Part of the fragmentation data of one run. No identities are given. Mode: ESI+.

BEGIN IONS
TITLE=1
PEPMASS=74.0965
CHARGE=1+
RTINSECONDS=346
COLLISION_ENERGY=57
74.097 100
74.060 1
END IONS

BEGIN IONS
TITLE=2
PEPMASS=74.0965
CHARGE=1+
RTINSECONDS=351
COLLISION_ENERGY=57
74.097 100
END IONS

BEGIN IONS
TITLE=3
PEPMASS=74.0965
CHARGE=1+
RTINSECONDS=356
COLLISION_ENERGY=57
74.097 100
END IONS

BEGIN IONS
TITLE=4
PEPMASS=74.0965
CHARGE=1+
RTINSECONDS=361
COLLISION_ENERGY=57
74.097 100
74.060 1
END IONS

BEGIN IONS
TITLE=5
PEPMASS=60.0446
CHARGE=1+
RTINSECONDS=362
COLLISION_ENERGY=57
60.045 100
55.044 1
END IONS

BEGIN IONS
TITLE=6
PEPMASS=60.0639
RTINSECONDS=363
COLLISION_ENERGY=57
60.064 100
60.045 85
60.056 74
END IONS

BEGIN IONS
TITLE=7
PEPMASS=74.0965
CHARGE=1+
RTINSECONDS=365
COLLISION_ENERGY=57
74.096 100
END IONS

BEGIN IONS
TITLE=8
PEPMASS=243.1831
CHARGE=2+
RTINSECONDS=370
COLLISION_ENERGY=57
102.091 100
243.183 49
81.070 24
123.117 22
302.196 21
84.081 21
62.060 13
58.065 8
128.107 4
67.054 4
79.054 4
END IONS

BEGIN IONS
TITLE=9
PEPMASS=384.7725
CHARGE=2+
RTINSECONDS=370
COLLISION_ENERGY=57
384.772 100
102.091 46
84.081 30
81.070 17
202.108 12
123.117 11
334.729 7
57.070 5
58.065 5
85.065 5
145.050 5
62.060 5
585.372 4
99.044 4
END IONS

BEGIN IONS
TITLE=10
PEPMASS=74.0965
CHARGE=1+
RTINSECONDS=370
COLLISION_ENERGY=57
74.097 100
END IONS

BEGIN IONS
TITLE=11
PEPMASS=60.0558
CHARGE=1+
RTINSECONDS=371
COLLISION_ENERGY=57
60.056 100
END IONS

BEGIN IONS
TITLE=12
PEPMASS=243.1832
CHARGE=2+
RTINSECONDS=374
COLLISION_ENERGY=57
102.091 100
193.139 94
243.183 92
84.081 37
202.107 35
123.117 28
81.070 25
345.238 21
57.070 19
85.065 19
145.050 15
215.152 15
62.060 14
58.065 12
END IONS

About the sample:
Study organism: Eggerthella lenta
Acquired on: Thermo Q Exactive HF hybrid Orbitrap
Sample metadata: sample: HR_c_TP3i_3; time: 44; material: Bacterial culture supernatant
Study: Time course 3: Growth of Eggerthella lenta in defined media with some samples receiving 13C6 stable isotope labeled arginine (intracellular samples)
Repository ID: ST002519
